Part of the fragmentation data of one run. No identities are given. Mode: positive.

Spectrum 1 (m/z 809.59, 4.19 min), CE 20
medium [10 to 30%] | 87.05; 101.06; 115.12; 159.14
large [over 30%] | 89.06; 103.08; 133.09; 147.11; 184.08; 191.13; 583.26; 806.57; 807.58; 809.58

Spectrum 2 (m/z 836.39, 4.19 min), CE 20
medium [10 to 30%] | 87.08; 101.06; 101.10; 115.12; 131.11; 161.12; 177.12; 191.13; 205.15; 836.59
large [over 30%] | 89.06; 103.08; 133.09; 147.11

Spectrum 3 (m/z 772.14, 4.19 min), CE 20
medium [10 to 30%] | 87.05; 87.08; 101.10; 117.09; 145.13; 161.12; 205.15
large [over 30%] | 89.06; 103.08; 133.09; 147.11; 177.12; 191.13; 333.15

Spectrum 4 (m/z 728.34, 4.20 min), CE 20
medium [10 to 30%] | 87.05; 87.08; 101.06; 101.10; 115.12; 129.10; 177.12; 184.08; 191.13; 205.15
large [over 30%] | 89.06; 103.08; 133.09; 147.11

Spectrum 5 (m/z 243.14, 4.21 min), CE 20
medium [10 to 30%] | 138.10; 197.14
large [over 30%] | 84.05; 86.10; 132.11

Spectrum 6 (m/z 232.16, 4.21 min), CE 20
medium [10 to 30%] | 83.09; 125.10; 163.08; 215.15
large [over 30%] | 93.07; 134.07; 135.09; 196.14; 199.10; 214.15

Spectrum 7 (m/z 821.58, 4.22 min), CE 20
medium [10 to 30%] | 87.08; 101.10; 115.12; 117.10; 129.10; 159.14; 177.12; 205.15; 583.26
large [over 30%] | 89.06; 103.08; 133.09; 147.11; 191.13

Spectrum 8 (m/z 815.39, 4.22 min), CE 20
medium [10 to 30%] | 87.05; 87.09; 101.06; 101.10; 145.13; 177.12; 191.13; 205.15; 584.27
large [over 30%] | 89.06; 103.08; 133.09; 147.11; 583.26

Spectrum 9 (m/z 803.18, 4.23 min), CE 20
medium [10 to 30%] | 87.08; 101.06; 101.10; 117.10; 131.11; 177.12; 191.13; 800.57; 803.57
large [over 30%] | 89.06; 103.08; 133.09; 147.11; 184.08

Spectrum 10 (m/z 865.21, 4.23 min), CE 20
medium [10 to 30%] | 101.10; 115.12; 117.09; 161.12; 177.12; 191.13; 865.21; 865.36; 865.61
large [over 30%] | 89.06; 103.08; 133.09; 145.13; 147.11

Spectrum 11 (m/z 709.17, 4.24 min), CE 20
medium [10 to 30%] | 87.05; 87.08; 101.06; 101.10; 117.09; 131.11; 177.12; 191.13; 205.15; 301.12
large [over 30%] | 89.06; 103.08; 133.09; 147.11

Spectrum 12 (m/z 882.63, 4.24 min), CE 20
medium [10 to 30%] | 101.06; 115.12; 117.10; 161.12
large [over 30%] | 89.06; 103.08; 133.09; 147.11; 177.12; 191.13; 414.31; 432.32; 450.33; 603.54

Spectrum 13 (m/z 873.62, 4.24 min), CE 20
medium [10 to 30%] | 101.06; 101.10; 115.12; 117.10; 145.13; 873.61; 873.82
large [over 30%] | 87.08; 89.06; 103.08; 133.09; 147.11; 177.12; 191.13

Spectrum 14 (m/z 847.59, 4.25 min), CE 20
medium [10 to 30%] | 101.06; 115.12; 131.11; 145.13; 191.13; 847.40
large [over 30%] | 87.08; 89.06; 103.08; 117.10; 133.09; 147.11; 177.12; 847.59

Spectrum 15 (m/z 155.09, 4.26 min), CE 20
small [up to 10%] | 67.03; 110.08; 129.08; 155.09
medium [10 to 30%] | 70.07; 82.07; 100.08
large [over 30%] | 109.08; 128.08

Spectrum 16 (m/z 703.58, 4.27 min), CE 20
small [up to 10%] | 101.10; 147.11; 177.12; 185.08; 191.13
medium [10 to 30%] | 89.06; 103.08; 133.09; 701.57
large [over 30%] | 184.08; 703.59

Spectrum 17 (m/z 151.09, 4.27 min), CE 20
large [over 30%] | 109.08

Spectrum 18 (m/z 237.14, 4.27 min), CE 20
large [over 30%] | 88.04; 103.04; 107.09; 134.10

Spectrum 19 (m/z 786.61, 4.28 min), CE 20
medium [10 to 30%] | 87.08; 101.06; 101.10; 177.12; 191.13; 205.15; 783.58
large [over 30%] | 89.06; 103.08; 133.09; 147.11; 184.08; 784.59; 786.61

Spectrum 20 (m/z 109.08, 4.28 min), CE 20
large [over 30%] | 82.07

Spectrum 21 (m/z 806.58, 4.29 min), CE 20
medium [10 to 30%] | 101.06; 101.10; 117.10; 131.11; 145.13; 177.12; 191.13; 806.76
large [over 30%] | 89.06; 103.08; 133.09; 147.11; 184.08; 806.57

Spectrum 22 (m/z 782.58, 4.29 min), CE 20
small [up to 10%] | 780.56; 780.75
medium [10 to 30%] | 87.08; 115.12; 147.11; 161.12; 177.12; 191.13; 333.15
large [over 30%] | 89.06; 103.08; 133.09; 184.08; 782.58

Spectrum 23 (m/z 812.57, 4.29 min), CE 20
medium [10 to 30%] | 101.06; 177.12; 191.13; 584.27; 809.58; 812.62; 812.77
large [over 30%] | 89.06; 103.08; 133.09; 147.11; 184.08; 583.26; 810.61

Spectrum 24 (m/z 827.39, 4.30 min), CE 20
medium [10 to 30%] | 87.08; 101.06; 101.10; 131.11; 147.11; 177.12; 191.13; 583.27; 825.58; 827.19; 827.58
large [over 30%] | 89.06; 103.08; 133.09

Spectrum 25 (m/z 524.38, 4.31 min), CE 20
small [up to 10%] | 185.08; 522.36
medium [10 to 30%] | 104.11
large [over 30%] | 184.08; 524.38

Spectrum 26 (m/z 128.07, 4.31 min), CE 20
large [over 30%] | 70.07; 100.08; 128.08

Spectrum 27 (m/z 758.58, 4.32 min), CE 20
small [up to 10%] | 101.06; 101.10; 129.10; 177.12; 185.08; 191.13; 301.13; 756.54
medium [10 to 30%] | 89.06; 103.08; 133.09; 147.11
large [over 30%] | 184.08; 758.58

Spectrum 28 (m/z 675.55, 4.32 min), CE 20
small [up to 10%] | 101.10; 103.08; 147.11; 177.12; 185.08; 673.54
medium [10 to 30%] | 89.06; 133.09
large [over 30%] | 184.08; 675.55

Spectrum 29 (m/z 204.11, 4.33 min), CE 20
large [over 30%] | 81.07; 100.12; 204.11

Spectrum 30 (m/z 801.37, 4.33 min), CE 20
medium [10 to 30%] | 117.10; 159.14; 161.12; 799.57; 801.17; 801.58
large [over 30%] | 89.06; 103.08; 133.09; 147.11; 177.12; 184.08; 191.13; 798.57

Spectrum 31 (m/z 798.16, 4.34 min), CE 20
medium [10 to 30%] | 87.05; 87.08; 101.10; 159.14; 205.15
large [over 30%] | 89.06; 103.08; 133.09; 147.11; 177.12; 184.08; 191.13; 496.35; 780.56

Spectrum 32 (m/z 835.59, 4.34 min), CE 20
medium [10 to 30%] | 101.06; 131.11; 177.12; 191.13; 522.37; 525.39; 833.58; 835.59
large [over 30%] | 87.08; 89.06; 103.08; 133.09; 147.11; 524.38

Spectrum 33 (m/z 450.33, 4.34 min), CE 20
medium [10 to 30%] | 81.07; 98.99; 173.03; 338.28; 339.27; 339.30; 415.31; 418.25; 432.32
large [over 30%] | 155.02; 263.24; 337.28; 414.31; 417.25

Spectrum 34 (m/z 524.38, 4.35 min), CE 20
small [up to 10%] | 185.08
medium [10 to 30%] | 522.36
large [over 30%] | 104.11; 184.08; 524.38

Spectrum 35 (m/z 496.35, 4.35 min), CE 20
small [up to 10%] | 185.08
medium [10 to 30%] | 104.11
large [over 30%] | 184.08; 496.35

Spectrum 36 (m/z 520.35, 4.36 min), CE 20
medium [10 to 30%] | 520.35
large [over 30%] | 104.11; 184.08

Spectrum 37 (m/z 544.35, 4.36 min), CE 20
small [up to 10%] | 86.10; 185.08; 526.34
large [over 30%] | 104.11; 184.08; 544.35

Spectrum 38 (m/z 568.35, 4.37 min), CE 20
small [up to 10%] | 86.10; 105.11; 185.08; 550.34
large [over 30%] | 104.11; 184.08; 568.35

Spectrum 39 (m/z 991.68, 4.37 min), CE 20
small [up to 10%] | 104.11; 184.08; 497.35; 498.36; 599.44; 989.67
medium [10 to 30%] | 496.35
large [over 30%] | 991.68

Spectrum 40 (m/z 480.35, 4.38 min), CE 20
small [up to 10%] | 86.10; 105.11; 125.00; 181.03; 240.11
medium [10 to 30%] | 184.08
large [over 30%] | 104.11; 480.35

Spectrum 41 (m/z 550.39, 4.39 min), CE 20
small [up to 10%] | 105.12; 185.08; 530.37; 547.37
medium [10 to 30%] | 496.35
large [over 30%] | 104.11; 184.08; 548.38; 550.40

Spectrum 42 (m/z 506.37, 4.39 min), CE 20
small [up to 10%] | 86.10; 125.00; 492.35
large [over 30%] | 104.11; 184.08; 506.37

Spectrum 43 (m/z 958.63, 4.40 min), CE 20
medium [10 to 30%] | 89.06; 133.09; 497.35; 525.38
large [over 30%] | 496.35; 522.36; 524.38

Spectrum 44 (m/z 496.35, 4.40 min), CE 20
small [up to 10%] | 185.08
large [over 30%] | 104.11; 184.08; 496.35

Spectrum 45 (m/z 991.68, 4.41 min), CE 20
small [up to 10%] | 184.08; 497.35; 498.36; 599.45; 989.67
medium [10 to 30%] | 496.35
large [over 30%] | 991.68

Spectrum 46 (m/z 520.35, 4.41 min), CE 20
medium [10 to 30%] | 520.35
large [over 30%] | 104.11; 184.08

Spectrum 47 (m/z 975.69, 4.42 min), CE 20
small [up to 10%] | 480.35; 481.36; 497.35; 524.38
medium [10 to 30%] | 496.35
large [over 30%] | 975.69

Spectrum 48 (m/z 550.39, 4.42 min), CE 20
small [up to 10%] | 86.10; 105.11; 185.08; 186.08; 547.37
large [over 30%] | 104.11; 184.08; 496.35; 548.38; 550.39

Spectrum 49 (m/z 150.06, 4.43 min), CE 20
medium [10 to 30%] | 136.04
large [over 30%] | 86.06

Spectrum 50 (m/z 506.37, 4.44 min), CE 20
small [up to 10%] | 86.10
medium [10 to 30%] | 506.37
large [over 30%] | 104.11; 184.08

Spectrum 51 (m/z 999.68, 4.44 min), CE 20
medium [10 to 30%] | 480.36; 508.38; 524.38; 995.69; 996.71
large [over 30%] | 496.35; 999.69

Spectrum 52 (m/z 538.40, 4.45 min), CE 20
large [over 30%] | 104.11; 184.08; 536.38; 536.41; 538.39

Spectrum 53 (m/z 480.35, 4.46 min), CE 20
small [up to 10%] | 86.10; 105.12; 125.00; 181.03; 240.11
medium [10 to 30%] | 184.08
large [over 30%] | 104.11; 480.35

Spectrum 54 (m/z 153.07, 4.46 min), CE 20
medium [10 to 30%] | 67.03; 70.07; 92.05
large [over 30%] | 82.07; 100.08; 109.08; 128.08; 136.04

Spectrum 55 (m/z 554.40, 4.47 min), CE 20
small [up to 10%] | 498.36
medium [10 to 30%] | 104.11; 184.08; 552.41
large [over 30%] | 496.35; 497.35

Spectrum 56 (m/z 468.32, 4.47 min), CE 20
medium [10 to 30%] | 104.11
large [over 30%] | 184.08; 468.31

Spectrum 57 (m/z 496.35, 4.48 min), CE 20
small [up to 10%] | 185.08; 478.34
large [over 30%] | 104.11; 184.08; 496.35

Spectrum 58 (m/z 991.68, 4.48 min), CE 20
small [up to 10%] | 104.11; 184.08; 497.35; 498.35; 599.45; 989.67
medium [10 to 30%] | 496.35
large [over 30%] | 991.68

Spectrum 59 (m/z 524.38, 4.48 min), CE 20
small [up to 10%] | 185.08; 506.37
medium [10 to 30%] | 522.36
large [over 30%] | 104.11; 184.08; 524.38

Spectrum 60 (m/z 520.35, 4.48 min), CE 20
large [over 30%] | 104.11; 184.08; 520.35

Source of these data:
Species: Homo sapiens
MS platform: Bruker Impact II QqTOF
Run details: material: serum; clinical group: compensated NAFLD-related cirrhosis; method: HILIC; SeQuant ZIC-pHILIC Column; Bruker Impact II QqTOF; chromatography: HILIC; SeQuant ZIC-pHILIC Column
Study: Cirrhosis-related metabolomics study
Accession: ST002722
